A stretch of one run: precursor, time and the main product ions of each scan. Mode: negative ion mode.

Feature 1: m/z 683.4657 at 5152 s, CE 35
| m/z | rel. int. |
|---|---|
| 277.2900 | 999 |
| 255.2991 | 260 |
| 637.1298 | 243 |
| 662.9129 | 151 |
| 423.1694 | 127 |
| 665.6384 | 126 |
| 615.1824 | 88 |
| 253.2652 | 86 |
| 427.1041 | 82 |
| 643.2767 | 64 |
| 509.1987 | 62 |
| 664.8887 | 56 |
| 554.9719 | 56 |
| 339.2780 | 48 |
| 646.9185 | 38 |
| 617.1034 | 36 |
| 639.8224 | 31 |
| 374.8366 | 27 |
| 605.1395 | 27 |
| 280.2623 | 26 |
| 636.1002 | 24 |
| 475.0972 | 23 |

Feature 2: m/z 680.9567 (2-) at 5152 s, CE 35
| m/z | rel. int. |
|---|---|
| 658.0528 | 999 |
| 381.1686 | 858 |
| 661.0385 | 798 |
| 622.4415 | 772 |
| 281.1663 | 551 |
| 279.1229 | 520 |
| 535.3383 | 455 |
| 481.1243 | 440 |
| 606.5958 | 402 |
| 636.5707 | 373 |
| 509.3378 | 350 |
| 574.4683 | 344 |
| 219.0803 | 308 |
| 269.0712 | 306 |
| 587.2567 | 293 |
| 568.2151 | 293 |
| 662.1838 | 283 |
| 253.1994 | 276 |
| 319.1584 | 273 |
| 332.2007 | 259 |
| 604.7674 | 230 |
| 617.2416 | 224 |

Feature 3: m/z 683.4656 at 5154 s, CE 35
| m/z | rel. int. |
|---|---|
| 255.2088 | 999 |
| 279.2426 | 546 |
| 665.5124 | 441 |
| 423.2436 | 267 |
| 647.3770 | 213 |
| 253.3195 | 192 |
| 215.0880 | 186 |
| 666.6153 | 136 |
| 515.3412 | 133 |
| 445.2465 | 120 |
| 643.2461 | 94 |
| 652.3480 | 92 |
| 659.9926 | 90 |
| 421.4624 | 85 |
| 637.1089 | 82 |
| 663.0402 | 79 |
| 293.1929 | 78 |
| 608.0103 | 73 |
| 640.5732 | 69 |
| 595.5311 | 68 |
| 419.1602 | 66 |
| 639.2866 | 63 |

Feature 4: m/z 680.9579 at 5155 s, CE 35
| m/z | rel. int. |
|---|---|
| 481.0610 | 999 |
| 331.1364 | 891 |
| 662.1766 | 718 |
| 281.0597 | 703 |
| 634.8975 | 654 |
| 538.4781 | 482 |
| 279.1865 | 463 |
| 643.2023 | 445 |
| 637.8785 | 414 |
| 606.9013 | 330 |
| 593.4315 | 310 |
| 639.7494 | 307 |
| 628.6954 | 285 |
| 504.2396 | 274 |
| 551.4329 | 231 |
| 646.2746 | 224 |
| 544.2968 | 222 |
| 467.9116 | 221 |
| 660.9314 | 217 |
| 615.6015 | 204 |
| 663.2632 | 191 |
| 645.2935 | 188 |

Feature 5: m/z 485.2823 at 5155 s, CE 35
| m/z | rel. int. |
|---|---|
| 469.2847 | 999 |
| 470.3669 | 743 |
| 429.3703 | 493 |
| 280.2132 | 440 |
| 421.3790 | 403 |
| 428.3522 | 236 |
| 467.4330 | 179 |
| 413.3076 | 147 |
| 422.3587 | 104 |
| 455.1781 | 100 |
| 471.4231 | 95 |
| 281.2910 | 86 |
| 414.3076 | 66 |
| 187.1521 | 47 |
| 385.9576 | 42 |
| 440.9828 | 38 |
| 425.1867 | 34 |
| 411.3589 | 30 |
| 372.1539 | 29 |
| 430.3633 | 28 |
| 466.8000 | 26 |
| 439.1294 | 25 |

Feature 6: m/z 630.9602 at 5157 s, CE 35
| m/z | rel. int. |
|---|---|
| 613.3668 | 999 |
| 584.1369 | 910 |
| 612.3400 | 591 |
| 281.0723 | 545 |
| 381.1155 | 529 |
| 331.0736 | 424 |
| 343.2518 | 379 |
| 548.9005 | 378 |
| 586.2480 | 342 |
| 430.9213 | 319 |
| 369.0415 | 257 |
| 594.5581 | 246 |
| 480.9776 | 244 |
| 457.1782 | 230 |
| 573.5966 | 196 |
| 359.9735 | 187 |
| 570.4706 | 170 |
| 546.7521 | 169 |
| 587.9075 | 159 |
| 625.3748 | 151 |
| 601.5181 | 144 |
| 587.1093 | 143 |

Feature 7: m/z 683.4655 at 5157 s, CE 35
| m/z | rel. int. |
|---|---|
| 277.2898 | 999 |
| 253.1949 | 183 |
| 423.2942 | 127 |
| 637.2017 | 95 |
| 665.2043 | 79 |
| 445.3637 | 78 |
| 666.1263 | 59 |
| 473.2438 | 46 |
| 644.5144 | 46 |
| 651.1487 | 46 |
| 595.4651 | 43 |
| 638.9009 | 42 |
| 537.1862 | 42 |
| 645.3301 | 41 |
| 575.4987 | 39 |
| 415.8646 | 37 |
| 583.5770 | 36 |
| 663.1663 | 35 |
| 395.4080 | 35 |
| 435.6572 | 33 |
| 447.3249 | 33 |
| 530.9466 | 31 |

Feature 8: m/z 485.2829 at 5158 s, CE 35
| m/z | rel. int. |
|---|---|
| 469.3237 | 999 |
| 470.3440 | 738 |
| 280.1847 | 594 |
| 421.3940 | 507 |
| 428.3670 | 363 |
| 429.3702 | 354 |
| 471.3856 | 118 |
| 439.0351 | 112 |
| 413.3228 | 96 |
| 187.2011 | 79 |
| 427.3261 | 74 |
| 466.9078 | 73 |
| 281.2524 | 66 |
| 455.1380 | 65 |
| 441.2737 | 64 |
| 414.3127 | 64 |
| 430.5033 | 60 |
| 422.5054 | 60 |
| 449.0286 | 57 |
| 349.1631 | 48 |
| 337.2697 | 27 |
| 381.3599 | 26 |

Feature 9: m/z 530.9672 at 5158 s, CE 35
| m/z | rel. int. |
|---|---|
| 331.1616 | 999 |
| 280.9506 | 926 |
| 381.2281 | 621 |
| 486.8715 | 538 |
| 512.4168 | 530 |
| 484.5683 | 517 |
| 494.2347 | 375 |
| 513.7072 | 322 |
| 468.1152 | 319 |
| 269.1584 | 294 |
| 330.1661 | 249 |
| 434.3277 | 187 |
| 474.4586 | 187 |
| 499.2038 | 186 |
| 438.3349 | 167 |
| 408.2968 | 162 |
| 270.0571 | 158 |
| 218.9053 | 156 |
| 509.7061 | 139 |
| 455.7906 | 135 |
| 331.8785 | 134 |
| 513.0820 | 134 |

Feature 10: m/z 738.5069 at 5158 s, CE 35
| m/z | rel. int. |
|---|---|
| 279.3367 | 999 |
| 458.4502 | 90 |
| 692.7044 | 85 |
| 630.9707 | 78 |
| 476.3568 | 73 |
| 637.2407 | 59 |
| 652.9095 | 54 |
| 677.3779 | 51 |
| 669.7333 | 38 |
| 439.7386 | 37 |
| 709.2929 | 33 |
| 700.0742 | 33 |
| 668.0845 | 32 |
| 721.1910 | 28 |
| 719.5849 | 28 |
| 670.4868 | 24 |
| 645.7234 | 24 |
| 693.4542 | 23 |
| 676.0027 | 21 |
| 479.1210 | 21 |
| 400.2361 | 20 |
| 426.0892 | 20 |

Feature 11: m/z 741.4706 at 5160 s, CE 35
| m/z | rel. int. |
|---|---|
| 505.3079 | 999 |
| 277.3108 | 71 |
| 413.2658 | 31 |
| 279.3170 | 30 |

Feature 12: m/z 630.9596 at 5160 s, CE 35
| m/z | rel. int. |
|---|---|
| 331.1242 | 999 |
| 584.2144 | 872 |
| 612.6596 | 855 |
| 281.0362 | 833 |
| 613.5585 | 805 |
| 381.2275 | 740 |
| 434.6706 | 676 |
| 319.0743 | 656 |
| 585.8350 | 616 |
| 587.6369 | 480 |
| 570.6382 | 476 |
| 611.2670 | 388 |
| 594.4487 | 375 |
| 423.2621 | 366 |
| 481.0106 | 356 |
| 503.0440 | 299 |
| 533.5521 | 292 |
| 610.6288 | 262 |
| 375.2368 | 261 |
| 598.2220 | 247 |
| 603.0667 | 246 |
| 551.5366 | 246 |

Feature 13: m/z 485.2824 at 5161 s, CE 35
| m/z | rel. int. |
|---|---|
| 469.3480 | 999 |
| 470.3618 | 548 |
| 421.4170 | 460 |
| 429.3588 | 449 |
| 280.1859 | 315 |
| 428.2563 | 202 |
| 467.4491 | 190 |
| 422.4871 | 124 |
| 471.3253 | 119 |
| 441.3144 | 118 |
| 430.3262 | 97 |
| 413.3461 | 87 |
| 439.3849 | 80 |
| 415.9311 | 65 |
| 427.2012 | 59 |
| 455.2997 | 44 |
| 281.2380 | 44 |
| 365.3745 | 42 |
| 425.2184 | 39 |
| 451.4703 | 35 |
| 386.2504 | 30 |
| 255.2115 | 25 |

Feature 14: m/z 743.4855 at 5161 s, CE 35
| m/z | rel. int. |
|---|---|
| 681.0189 | 999 |
| 508.3491 | 315 |
| 509.3385 | 210 |
| 507.3643 | 146 |
| 280.2997 | 40 |
| 727.1310 | 39 |
| 277.2867 | 37 |
| 699.2308 | 30 |
| 735.8155 | 21 |

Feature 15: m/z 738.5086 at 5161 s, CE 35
| m/z | rel. int. |
|---|---|
| 476.5172 | 999 |
| 458.4213 | 900 |
| 694.4766 | 717 |
| 719.7512 | 708 |
| 675.5284 | 706 |
| 692.4449 | 696 |
| 631.0505 | 599 |
| 718.8207 | 547 |
| 724.7990 | 492 |
| 665.9065 | 448 |
| 728.7603 | 318 |
| 722.0995 | 307 |
| 711.5532 | 288 |
| 278.7309 | 284 |
| 594.1292 | 270 |
| 647.8638 | 243 |
| 618.0092 | 218 |
| 253.0449 | 197 |
| 691.4094 | 185 |
| 679.3685 | 180 |
| 366.9905 | 155 |
| 542.7182 | 145 |

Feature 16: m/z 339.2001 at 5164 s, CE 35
| m/z | rel. int. |
|---|---|
| 183.0288 | 999 |
| 321.2748 | 201 |
| 184.0417 | 86 |
| 295.1714 | 71 |
| 239.1777 | 45 |
| 275.2622 | 43 |
| 323.3413 | 38 |
| 170.0409 | 37 |
| 225.1960 | 30 |
| 196.8992 | 27 |
| 212.1384 | 25 |

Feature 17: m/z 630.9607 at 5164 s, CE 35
| m/z | rel. int. |
|---|---|
| 331.0572 | 999 |
| 281.1304 | 890 |
| 612.7379 | 554 |
| 219.0218 | 493 |
| 380.9554 | 464 |
| 613.4848 | 430 |
| 562.3774 | 396 |
| 584.7757 | 381 |
| 597.2059 | 351 |
| 495.6039 | 343 |
| 611.1169 | 341 |
| 567.4556 | 293 |
| 533.2613 | 278 |
| 461.2896 | 269 |
| 586.9911 | 262 |
| 484.2011 | 260 |
| 431.0503 | 216 |
| 401.2955 | 187 |
| 558.9651 | 179 |
| 268.9018 | 166 |
| 565.1070 | 151 |
| 369.0165 | 149 |

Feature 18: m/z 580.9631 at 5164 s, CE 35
| m/z | rel. int. |
|---|---|
| 563.3844 | 999 |
| 381.0854 | 947 |
| 331.1035 | 697 |
| 562.3982 | 471 |
| 535.0668 | 459 |
| 281.0900 | 442 |
| 536.3815 | 374 |
| 511.8586 | 296 |
| 319.0010 | 289 |
| 518.7994 | 255 |
| 269.0479 | 238 |
| 512.9781 | 220 |
| 501.4460 | 206 |
| 409.0211 | 196 |
| 431.1719 | 189 |
| 533.9017 | 185 |
| 545.1601 | 173 |
| 517.2526 | 171 |
| 521.4867 | 159 |
| 537.5040 | 159 |
| 561.0105 | 154 |
| 544.3471 | 128 |

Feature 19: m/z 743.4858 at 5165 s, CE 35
| m/z | rel. int. |
|---|---|
| 680.9177 | 999 |
| 508.3550 | 372 |
| 509.3448 | 355 |
| 507.2868 | 167 |
| 255.1596 | 47 |
| 489.2903 | 32 |
| 724.9423 | 27 |
| 644.9964 | 26 |
| 413.9351 | 21 |
| 500.1604 | 21 |
| 707.3125 | 21 |

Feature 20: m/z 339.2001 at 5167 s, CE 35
| m/z | rel. int. |
|---|---|
| 183.0775 | 999 |
| 321.3222 | 175 |
| 184.1107 | 111 |
| 295.2516 | 110 |
| 275.3275 | 44 |
| 239.1968 | 44 |
| 170.0308 | 34 |
| 323.2109 | 29 |
| 212.0788 | 28 |
| 225.1819 | 23 |
| 253.1409 | 23 |
| 277.2607 | 21 |

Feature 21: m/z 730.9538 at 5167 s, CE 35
| m/z | rel. int. |
|---|---|
| 712.2704 | 999 |
| 502.1250 | 765 |
| 381.0618 | 679 |
| 331.0082 | 558 |
| 710.8746 | 553 |
| 661.0636 | 439 |
| 481.0894 | 393 |
| 684.1180 | 361 |
| 212.9347 | 345 |
| 666.8578 | 328 |
| 694.8197 | 325 |
| 254.9624 | 307 |
| 457.4918 | 294 |
| 280.9076 | 286 |
| 219.0824 | 267 |
| 371.1862 | 256 |
| 397.4324 | 249 |
| 702.3908 | 248 |
| 617.9344 | 246 |
| 713.5795 | 204 |
| 642.9445 | 200 |
| 557.3005 | 186 |

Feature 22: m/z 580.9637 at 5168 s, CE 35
| m/z | rel. int. |
|---|---|
| 563.4802 | 999 |
| 281.0294 | 921 |
| 536.6712 | 690 |
| 331.0392 | 622 |
| 562.3086 | 472 |
| 540.9538 | 375 |
| 381.1757 | 366 |
| 464.3760 | 356 |
| 544.8164 | 320 |
| 534.7388 | 273 |
| 537.6158 | 265 |
| 269.2102 | 248 |
| 518.3389 | 245 |
| 520.0170 | 204 |
| 560.4016 | 186 |
| 333.2404 | 180 |
| 281.9434 | 179 |
| 450.5492 | 171 |
| 448.9120 | 166 |
| 551.5410 | 160 |
| 517.1371 | 144 |
| 218.8174 | 143 |

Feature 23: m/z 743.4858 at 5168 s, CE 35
| m/z | rel. int. |
|---|---|
| 681.0794 | 999 |
| 508.3841 | 383 |
| 509.2979 | 138 |
| 507.3143 | 104 |
| 699.2862 | 76 |
| 726.8467 | 37 |
| 278.8149 | 36 |
| 506.3785 | 33 |
| 685.4534 | 26 |
| 724.9261 | 26 |
| 280.2004 | 26 |
| 414.8359 | 22 |

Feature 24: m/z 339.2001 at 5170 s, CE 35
| m/z | rel. int. |
|---|---|
| 183.0396 | 999 |
| 321.2550 | 228 |
| 295.2747 | 129 |
| 184.1013 | 107 |
| 275.3246 | 53 |
| 212.1072 | 47 |
| 170.0684 | 43 |
| 197.0022 | 39 |
| 253.2203 | 35 |
| 323.2684 | 29 |
| 239.2393 | 25 |

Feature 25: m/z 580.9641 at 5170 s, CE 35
| m/z | rel. int. |
|---|---|
| 281.0092 | 999 |
| 563.4417 | 892 |
| 562.3765 | 414 |
| 520.5395 | 225 |
| 537.2162 | 192 |
| 534.9183 | 190 |
| 518.8932 | 188 |
| 330.9783 | 188 |
| 534.0472 | 184 |
| 218.9639 | 175 |
| 381.1665 | 161 |
| 363.2878 | 152 |
| 521.2683 | 152 |
| 504.0912 | 135 |
| 331.8915 | 130 |
| 467.3940 | 123 |
| 209.0538 | 123 |
| 536.2855 | 121 |
| 409.2841 | 120 |
| 431.1541 | 99 |
| 560.0507 | 88 |
| 476.7507 | 88 |

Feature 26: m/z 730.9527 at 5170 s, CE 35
| m/z | rel. int. |
|---|---|
| 684.6390 | 999 |
| 381.0041 | 851 |
| 713.3556 | 756 |
| 415.3649 | 729 |
| 715.4793 | 650 |
| 431.2385 | 583 |
| 655.6663 | 534 |
| 281.0696 | 484 |
| 712.3851 | 448 |
| 664.6767 | 437 |
| 497.2887 | 413 |
| 505.2026 | 413 |
| 694.0681 | 379 |
| 531.3575 | 368 |
| 467.3508 | 299 |
| 473.4169 | 289 |
| 694.8781 | 287 |
| 319.1241 | 273 |
| 230.8522 | 268 |
| 383.2385 | 254 |
| 686.0443 | 251 |
| 562.4214 | 240 |

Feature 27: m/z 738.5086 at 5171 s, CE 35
| m/z | rel. int. |
|---|---|
| 279.2432 | 999 |
| 720.1616 | 243 |
| 720.8693 | 103 |
| 692.2778 | 82 |
| 631.1328 | 77 |
| 652.9002 | 71 |
| 458.2562 | 51 |
| 708.7480 | 39 |
| 512.6136 | 39 |
| 634.8789 | 38 |
| 723.6357 | 36 |
| 335.3937 | 33 |
| 705.3677 | 33 |
| 679.6963 | 32 |
| 292.8060 | 31 |
| 696.7073 | 31 |
| 340.8299 | 30 |
| 580.6177 | 30 |
| 694.3152 | 29 |
| 632.4332 | 28 |
| 608.5684 | 27 |
| 682.9744 | 27 |

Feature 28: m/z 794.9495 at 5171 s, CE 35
| m/z | rel. int. |
|---|---|
| 730.9864 | 999 |
| 748.5597 | 171 |
| 747.9241 | 26 |
| 774.9439 | 25 |
| 539.3278 | 22 |

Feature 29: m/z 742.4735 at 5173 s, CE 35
| m/z | rel. int. |
|---|---|
| 505.2894 | 999 |
| 506.3568 | 342 |
| 277.2285 | 136 |
| 412.2181 | 83 |
| 278.3275 | 39 |
| 413.2673 | 22 |
| 414.3175 | 22 |

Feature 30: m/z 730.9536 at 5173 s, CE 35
| m/z | rel. int. |
|---|---|
| 712.0725 | 999 |
| 331.1219 | 995 |
| 281.1517 | 896 |
| 369.1638 | 876 |
| 683.9427 | 863 |
| 380.9519 | 782 |
| 702.7687 | 660 |
| 687.1328 | 651 |
| 686.2953 | 505 |
| 650.4607 | 505 |
| 268.9758 | 484 |
| 705.7155 | 482 |
| 694.4302 | 481 |
| 639.9851 | 443 |
| 218.8318 | 411 |
| 689.2130 | 406 |
| 500.4295 | 362 |
| 713.3175 | 341 |
| 604.0776 | 324 |
| 691.2654 | 310 |
| 399.0245 | 298 |
| 311.2922 | 279 |

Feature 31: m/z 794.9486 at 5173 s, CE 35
| m/z | rel. int. |
|---|---|
| 731.0059 | 999 |
| 748.6032 | 153 |
| 747.9704 | 34 |
| 716.8180 | 25 |
| 523.8249 | 22 |
| 538.5074 | 20 |

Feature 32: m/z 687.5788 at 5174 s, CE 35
| m/z | rel. int. |
|---|---|
| 641.5801 | 999 |
| 643.5943 | 160 |
| 651.2274 | 103 |
| 668.9212 | 89 |
| 607.7587 | 75 |
| 281.2846 | 73 |
| 406.0902 | 64 |
| 670.3622 | 61 |
| 652.0757 | 58 |
| 667.1593 | 51 |
| 356.8358 | 49 |
| 417.0780 | 43 |
| 259.0410 | 41 |
| 349.2252 | 37 |
| 279.2979 | 34 |
| 459.5045 | 34 |
| 426.6868 | 28 |
| 627.3187 | 27 |
| 589.2498 | 26 |
| 629.2536 | 26 |
| 669.6611 | 25 |
| 653.0574 | 23 |

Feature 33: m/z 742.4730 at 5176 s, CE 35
| m/z | rel. int. |
|---|---|
| 505.2615 | 999 |
| 506.3336 | 314 |
| 277.3065 | 101 |
| 412.3491 | 64 |
| 413.3345 | 38 |
| 278.3290 | 32 |

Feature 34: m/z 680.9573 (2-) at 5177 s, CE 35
| m/z | rel. int. |
|---|---|
| 380.9360 | 999 |
| 481.2485 | 895 |
| 662.2587 | 666 |
| 641.1370 | 629 |
| 619.5417 | 500 |
| 430.9581 | 433 |
| 218.8148 | 379 |
| 281.0962 | 377 |
| 279.4161 | 359 |
| 621.4061 | 349 |
| 331.0579 | 340 |
| 652.7968 | 332 |
| 661.3311 | 314 |
| 612.2634 | 284 |
| 251.2721 | 269 |
| 663.0651 | 260 |
| 644.4506 | 257 |
| 369.0294 | 253 |
| 593.2144 | 238 |
| 390.6453 | 232 |
| 542.6174 | 231 |
| 387.4565 | 225 |

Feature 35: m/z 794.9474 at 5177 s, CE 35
| m/z | rel. int. |
|---|---|
| 731.0308 | 999 |
| 748.3757 | 114 |
| 775.0617 | 48 |
| 776.4088 | 47 |
| 445.8511 | 38 |
| 750.6204 | 34 |
| 538.4082 | 20 |

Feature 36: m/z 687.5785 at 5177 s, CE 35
| m/z | rel. int. |
|---|---|
| 641.4404 | 999 |
| 669.2912 | 149 |
| 653.4072 | 47 |
| 601.6787 | 31 |
| 629.6016 | 28 |
| 670.2243 | 28 |
| 538.9968 | 27 |
| 600.9999 | 25 |
| 597.2133 | 25 |
| 661.1160 | 24 |
| 649.3946 | 24 |
| 522.9982 | 24 |
| 283.3033 | 23 |
| 515.1805 | 23 |

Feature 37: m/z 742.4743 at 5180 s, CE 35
| m/z | rel. int. |
|---|---|
| 505.3491 | 999 |
| 506.3777 | 361 |
| 412.3656 | 124 |
| 277.2456 | 77 |
| 413.3311 | 34 |
| 278.1831 | 27 |

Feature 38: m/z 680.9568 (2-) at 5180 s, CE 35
| m/z | rel. int. |
|---|---|
| 662.5118 | 999 |
| 331.0222 | 801 |
| 620.6899 | 628 |
| 663.5760 | 619 |
| 380.9901 | 513 |
| 481.0827 | 436 |
| 613.8475 | 358 |
| 592.6751 | 332 |
| 530.8625 | 330 |
| 646.7082 | 326 |
| 281.1714 | 309 |
| 542.3023 | 308 |
| 660.9525 | 308 |
| 219.0805 | 301 |
| 428.1193 | 245 |
| 644.7658 | 190 |
| 637.9249 | 190 |
| 279.5620 | 189 |
| 612.2958 | 183 |
| 578.2195 | 171 |
| 473.9436 | 164 |
| 575.1374 | 164 |

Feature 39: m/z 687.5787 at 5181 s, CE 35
| m/z | rel. int. |
|---|---|
| 641.8042 | 999 |
| 669.1761 | 279 |
| 641.1852 | 202 |
| 543.5197 | 90 |
| 565.2698 | 70 |
| 313.0634 | 66 |
| 619.4990 | 57 |
| 545.5445 | 54 |
| 670.0986 | 49 |
| 615.5850 | 49 |
| 651.5297 | 48 |
| 629.2639 | 47 |
| 505.4005 | 42 |
| 560.1264 | 39 |
| 380.3575 | 37 |
| 657.3690 | 36 |
| 642.9168 | 31 |
| 666.9669 | 30 |
| 595.3367 | 29 |
| 443.3220 | 27 |
| 339.0800 | 26 |
| 568.4065 | 24 |

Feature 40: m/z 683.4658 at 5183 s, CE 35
| m/z | rel. int. |
|---|---|
| 277.3013 | 999 |
| 255.2295 | 623 |
| 423.2351 | 340 |
| 279.2311 | 340 |
| 253.2110 | 257 |
| 664.5989 | 162 |
| 637.0668 | 140 |
| 537.3512 | 84 |
| 521.0648 | 73 |
| 617.9089 | 66 |
| 663.3221 | 64 |
| 639.7646 | 58 |
| 623.6049 | 52 |
| 621.5239 | 52 |
| 549.4194 | 43 |
| 431.4037 | 40 |
| 447.3342 | 40 |
| 457.3824 | 37 |
| 525.6721 | 35 |
| 523.0595 | 34 |
| 449.1556 | 33 |
| 553.3283 | 30 |

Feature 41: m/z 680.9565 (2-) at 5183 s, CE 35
| m/z | rel. int. |
|---|---|
| 281.0008 | 999 |
| 381.1420 | 651 |
| 662.6955 | 614 |
| 645.5471 | 612 |
| 634.2452 | 562 |
| 579.6640 | 530 |
| 419.3629 | 521 |
| 279.3873 | 466 |
| 595.2578 | 460 |
| 319.1536 | 448 |
| 648.7595 | 421 |
| 481.0785 | 398 |
| 403.1755 | 378 |
| 369.2255 | 370 |
| 562.8652 | 332 |
| 636.4814 | 320 |
| 635.0672 | 312 |
| 401.3466 | 308 |
| 546.2604 | 306 |
| 663.4648 | 297 |
| 651.4447 | 296 |
| 661.6411 | 262 |

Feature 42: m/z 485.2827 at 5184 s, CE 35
| m/z | rel. int. |
|---|---|
| 469.3106 | 999 |
| 470.3332 | 748 |
| 421.4510 | 552 |
| 428.2731 | 416 |
| 280.2746 | 381 |
| 429.3117 | 376 |
| 441.3723 | 155 |
| 187.1133 | 152 |
| 413.2668 | 147 |
| 427.2990 | 129 |
| 467.4814 | 103 |
| 422.3891 | 101 |
| 466.7264 | 101 |
| 449.3326 | 100 |
| 430.3236 | 91 |
| 281.2560 | 82 |
| 471.4072 | 69 |
| 386.0948 | 68 |
| 455.4763 | 60 |
| 372.3799 | 45 |
| 387.8271 | 42 |
| 465.2275 | 40 |

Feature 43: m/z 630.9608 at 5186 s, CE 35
| m/z | rel. int. |
|---|---|
| 281.0583 | 999 |
| 331.0706 | 959 |
| 539.0031 | 823 |
| 612.1137 | 791 |
| 613.2667 | 719 |
| 431.1099 | 719 |
| 381.0629 | 629 |
| 586.3355 | 566 |
| 585.2059 | 547 |
| 480.9414 | 468 |
| 563.1865 | 304 |
| 584.2438 | 302 |
| 368.8130 | 288 |
| 590.9852 | 287 |
| 342.3773 | 265 |
| 596.6604 | 238 |
| 500.4804 | 235 |
| 346.3052 | 230 |
| 407.4172 | 209 |
| 487.5569 | 199 |
| 595.4433 | 180 |
| 360.2385 | 171 |

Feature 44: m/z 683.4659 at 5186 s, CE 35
| m/z | rel. int. |
|---|---|
| 277.3289 | 999 |
| 279.2092 | 317 |
| 255.2483 | 202 |
| 665.2075 | 168 |
| 423.2783 | 130 |
| 663.0429 | 99 |
| 665.8467 | 90 |
| 636.9247 | 77 |
| 640.1413 | 61 |
| 565.2607 | 61 |
| 497.7397 | 57 |
| 641.3240 | 57 |
| 625.1977 | 52 |
| 667.7456 | 52 |
| 621.6445 | 48 |
| 647.4107 | 42 |
| 540.6219 | 38 |
| 241.1842 | 38 |
| 591.2029 | 34 |
| 615.1802 | 32 |
| 447.1846 | 28 |
| 428.3283 | 28 |

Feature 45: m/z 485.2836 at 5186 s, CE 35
| m/z | rel. int. |
|---|---|
| 469.3647 | 999 |
| 421.4126 | 458 |
| 470.4293 | 458 |
| 280.2099 | 423 |
| 429.3759 | 253 |
| 428.3240 | 208 |
| 422.4745 | 193 |
| 467.1976 | 128 |
| 427.4450 | 85 |
| 281.2229 | 74 |
| 441.2549 | 72 |
| 455.2446 | 68 |
| 413.3538 | 67 |
| 471.4464 | 63 |
| 386.3395 | 41 |
| 186.9982 | 40 |
| 449.5415 | 39 |
| 373.2204 | 38 |
| 264.9984 | 37 |
| 423.1909 | 35 |
| 464.9715 | 27 |
| 339.3528 | 27 |

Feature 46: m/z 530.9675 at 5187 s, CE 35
| m/z | rel. int. |
|---|---|
| 434.4210 | 999 |
| 330.9758 | 880 |
| 512.4069 | 731 |
| 494.1659 | 712 |
| 513.4641 | 625 |
| 495.3001 | 567 |
| 381.1028 | 486 |
| 280.9603 | 408 |
| 264.0944 | 366 |
| 243.2490 | 334 |
| 511.3055 | 270 |
| 469.3003 | 248 |
| 498.3629 | 221 |
| 459.4649 | 195 |
| 485.5212 | 190 |
| 430.2928 | 171 |
| 219.0940 | 150 |
| 509.9207 | 150 |
| 401.0712 | 137 |
| 359.2512 | 136 |
| 501.1988 | 125 |
| 186.9814 | 117 |

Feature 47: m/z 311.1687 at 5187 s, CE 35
| m/z | rel. int. |
|---|---|
| 182.9604 | 999 |
| 293.1254 | 706 |
| 184.0427 | 519 |
| 267.2476 | 308 |
| 249.2277 | 129 |
| 239.1754 | 98 |
| 269.2662 | 81 |
| 198.1729 | 59 |
| 265.2203 | 58 |
| 197.1110 | 57 |
| 283.2696 | 50 |
| 290.9508 | 40 |
| 223.1898 | 36 |
| 243.2764 | 34 |
| 253.0730 | 33 |
| 225.8858 | 33 |
| 293.9362 | 27 |
| 212.2377 | 26 |
| 99.0321 | 25 |
| 295.1010 | 22 |
| 151.0962 | 22 |
| 211.2470 | 22 |

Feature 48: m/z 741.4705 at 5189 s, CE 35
| m/z | rel. int. |
|---|---|
| 505.3245 | 999 |
| 277.1836 | 110 |
| 253.1964 | 30 |
| 413.2753 | 23 |
| 279.2348 | 22 |

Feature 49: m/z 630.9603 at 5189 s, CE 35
| m/z | rel. int. |
|---|---|
| 331.1660 | 999 |
| 281.0822 | 846 |
| 381.1069 | 770 |
| 612.3411 | 595 |
| 354.4337 | 432 |
| 584.1843 | 410 |
| 431.0311 | 406 |
| 279.3219 | 360 |
| 587.6841 | 291 |
| 529.5104 | 271 |
| 613.4091 | 245 |
| 577.2480 | 230 |
| 525.5908 | 222 |
| 567.8531 | 217 |
| 586.8873 | 216 |
| 614.1454 | 214 |
| 572.5336 | 195 |
| 461.4086 | 185 |
| 369.0492 | 164 |
| 268.8884 | 153 |
| 598.5671 | 116 |
| 443.8667 | 115 |

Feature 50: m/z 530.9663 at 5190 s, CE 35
| m/z | rel. int. |
|---|---|
| 281.0528 | 999 |
| 512.3704 | 679 |
| 331.0673 | 675 |
| 219.0455 | 591 |
| 501.4526 | 474 |
| 471.2496 | 424 |
| 494.2904 | 409 |
| 399.1431 | 406 |
| 269.0714 | 356 |
| 277.1246 | 275 |
| 495.4157 | 271 |
| 484.3077 | 259 |
| 485.9502 | 216 |
| 339.0587 | 205 |
| 381.0807 | 203 |
| 499.7976 | 195 |
| 513.4127 | 174 |
| 357.2628 | 163 |
| 496.3509 | 160 |
| 465.4132 | 156 |
| 463.2784 | 152 |
| 296.9071 | 151 |

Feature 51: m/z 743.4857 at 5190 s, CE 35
| m/z | rel. int. |
|---|---|
| 680.9387 | 999 |
| 508.3423 | 370 |
| 509.3983 | 215 |
| 507.3555 | 131 |
| 279.3367 | 39 |
| 727.3910 | 36 |
| 700.9645 | 28 |
| 587.1498 | 25 |

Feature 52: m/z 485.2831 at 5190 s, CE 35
| m/z | rel. int. |
|---|---|
| 469.2518 | 999 |
| 280.2022 | 541 |
| 470.3346 | 508 |
| 421.4814 | 497 |
| 429.2311 | 382 |
| 467.4189 | 200 |
| 428.2430 | 171 |
| 427.2531 | 151 |
| 455.3801 | 140 |
| 413.3958 | 114 |
| 471.3669 | 99 |
| 422.4810 | 98 |
| 449.2190 | 86 |
| 281.3241 | 66 |
| 441.4000 | 64 |
| 255.1835 | 57 |
| 430.3322 | 54 |
| 425.1408 | 52 |
| 405.4995 | 44 |
| 187.1194 | 40 |
| 438.9581 | 34 |
| 386.2108 | 33 |

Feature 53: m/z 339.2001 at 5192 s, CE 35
| m/z | rel. int. |
|---|---|
| 182.9228 | 999 |
| 321.3326 | 142 |
| 183.9861 | 83 |
| 295.3185 | 64 |
| 212.0186 | 47 |
| 239.1100 | 37 |
| 170.0633 | 37 |

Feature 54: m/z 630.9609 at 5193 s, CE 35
| m/z | rel. int. |
|---|---|
| 381.0923 | 999 |
| 331.2180 | 888 |
| 584.6993 | 792 |
| 281.0577 | 763 |
| 431.1354 | 483 |
| 613.0412 | 354 |
| 447.1197 | 282 |
| 612.3410 | 272 |
| 621.2922 | 255 |
| 587.3961 | 248 |
| 369.2012 | 231 |
| 321.2850 | 206 |
| 534.4222 | 195 |
| 382.3466 | 192 |
| 616.5628 | 192 |
| 574.1717 | 168 |
| 477.5583 | 152 |
| 594.3936 | 143 |
| 545.2895 | 136 |
| 503.0209 | 119 |
| 497.0380 | 116 |
| 332.1445 | 109 |

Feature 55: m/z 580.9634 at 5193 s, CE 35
| m/z | rel. int. |
|---|---|
| 331.0613 | 999 |
| 281.0575 | 924 |
| 381.1034 | 522 |
| 537.2709 | 489 |
| 563.5537 | 401 |
| 431.1913 | 392 |
| 521.2593 | 384 |
| 527.3792 | 274 |
| 545.1404 | 261 |
| 539.2719 | 250 |
| 493.4243 | 233 |
| 536.2909 | 230 |
| 534.3196 | 218 |
| 480.3351 | 208 |
| 433.3168 | 171 |
| 501.4374 | 160 |
| 509.4759 | 158 |
| 535.5364 | 154 |
| 231.0224 | 152 |
| 562.8740 | 147 |
| 269.9865 | 133 |
| 552.3629 | 126 |

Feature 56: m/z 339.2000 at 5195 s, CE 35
| m/z | rel. int. |
|---|---|
| 182.9906 | 999 |
| 321.2523 | 142 |
| 184.0618 | 120 |
| 295.2421 | 75 |
| 275.2601 | 61 |
| 170.0933 | 44 |
| 212.0599 | 41 |
| 225.0615 | 33 |
| 323.3744 | 31 |
| 253.0931 | 30 |
| 277.2303 | 27 |
| 239.0891 | 24 |
| 197.1120 | 22 |

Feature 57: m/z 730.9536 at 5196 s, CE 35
| m/z | rel. int. |
|---|---|
| 712.8138 | 999 |
| 531.2125 | 643 |
| 281.0554 | 498 |
| 685.1812 | 448 |
| 616.4324 | 414 |
| 381.1041 | 405 |
| 488.4638 | 316 |
| 331.0292 | 314 |
| 668.2378 | 289 |
| 684.0439 | 271 |
| 431.0364 | 248 |
| 481.2568 | 228 |
| 713.8074 | 221 |
| 696.0829 | 195 |
| 219.0670 | 176 |
| 553.2072 | 169 |
| 479.3389 | 163 |
| 382.1087 | 161 |
| 662.8256 | 156 |
| 674.9697 | 149 |
| 672.5901 | 139 |
| 580.9318 | 138 |

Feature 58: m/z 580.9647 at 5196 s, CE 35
| m/z | rel. int. |
|---|---|
| 331.0807 | 999 |
| 381.1202 | 859 |
| 563.0665 | 787 |
| 319.0587 | 600 |
| 280.9813 | 564 |
| 420.3701 | 373 |
| 521.4598 | 367 |
| 465.3526 | 341 |
| 534.6578 | 295 |
| 391.9738 | 276 |
| 522.4221 | 257 |
| 434.2495 | 247 |
| 535.3928 | 215 |
| 490.2164 | 208 |
| 450.2357 | 207 |
| 552.5550 | 198 |
| 518.4728 | 190 |
| 332.1412 | 153 |
| 479.3338 | 148 |
| 537.5936 | 130 |
| 430.8640 | 129 |
| 536.9791 | 124 |

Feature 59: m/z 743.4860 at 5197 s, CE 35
| m/z | rel. int. |
|---|---|
| 681.0525 | 999 |
| 508.3323 | 504 |
| 509.3546 | 256 |
| 507.3153 | 247 |
| 724.9276 | 72 |
| 255.1551 | 64 |
| 280.2629 | 37 |
| 279.3025 | 37 |
| 256.2916 | 37 |
| 727.2589 | 24 |
| 485.3384 | 22 |
| 643.1392 | 22 |
| 278.1931 | 21 |

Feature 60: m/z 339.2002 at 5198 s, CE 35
| m/z | rel. int. |
|---|---|
| 182.9787 | 999 |
| 321.3622 | 150 |
| 184.1128 | 103 |
| 295.2191 | 77 |
| 275.2950 | 46 |
| 212.0479 | 41 |
| 169.9606 | 39 |
| 239.1340 | 31 |
| 225.1088 | 22 |
| 253.1122 | 22 |
| 197.0390 | 21 |

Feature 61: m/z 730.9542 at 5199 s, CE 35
| m/z | rel. int. |
|---|---|
| 713.1213 | 999 |
| 708.3945 | 711 |
| 515.6851 | 680 |
| 369.1492 | 609 |
| 381.0928 | 503 |
| 672.0514 | 391 |
| 677.5247 | 348 |
| 711.9403 | 325 |
| 495.7078 | 324 |
| 330.9812 | 317 |
| 493.8205 | 274 |
| 683.9808 | 270 |
| 475.2031 | 270 |
| 643.2953 | 269 |
| 669.1531 | 266 |
| 694.1921 | 239 |
| 389.3268 | 225 |
| 663.1777 | 225 |
| 431.0807 | 223 |
| 418.9050 | 212 |
| 280.3006 | 190 |
| 581.0904 | 179 |

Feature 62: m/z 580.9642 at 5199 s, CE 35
| m/z | rel. int. |
|---|---|
| 537.2832 | 999 |
| 331.0358 | 880 |
| 562.6397 | 779 |
| 560.8694 | 546 |
| 281.0801 | 539 |
| 536.5554 | 476 |
| 535.4486 | 325 |
| 392.4370 | 319 |
| 513.2897 | 309 |
| 487.1611 | 251 |
| 501.3780 | 221 |
| 518.9905 | 220 |
| 561.9113 | 214 |
| 540.9778 | 207 |
| 563.6989 | 198 |
| 381.2372 | 194 |
| 412.2730 | 187 |
| 431.1453 | 187 |
| 355.9410 | 168 |
| 221.9836 | 152 |
| 547.3259 | 142 |
| 509.8672 | 140 |

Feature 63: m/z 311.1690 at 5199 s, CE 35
| m/z | rel. int. |
|---|---|
| 182.9683 | 999 |
| 293.2171 | 753 |
| 184.0271 | 654 |
| 267.2004 | 265 |
| 249.1575 | 206 |
| 239.1725 | 90 |
| 243.0918 | 58 |
| 265.9068 | 43 |
| 269.2997 | 37 |
| 240.2845 | 36 |
| 227.0946 | 36 |
| 240.9890 | 35 |
| 291.2102 | 34 |
| 226.0554 | 31 |
| 195.1198 | 31 |
| 255.1469 | 29 |
| 185.0848 | 26 |
| 281.3286 | 26 |
| 265.0521 | 24 |
| 212.1664 | 23 |
| 251.2593 | 23 |
| 223.2493 | 20 |

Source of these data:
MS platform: LTQ-FT (Thermo Fisher Scientific)
This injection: a blank or control run
Title: LC-MS analysis of parsley
Accession: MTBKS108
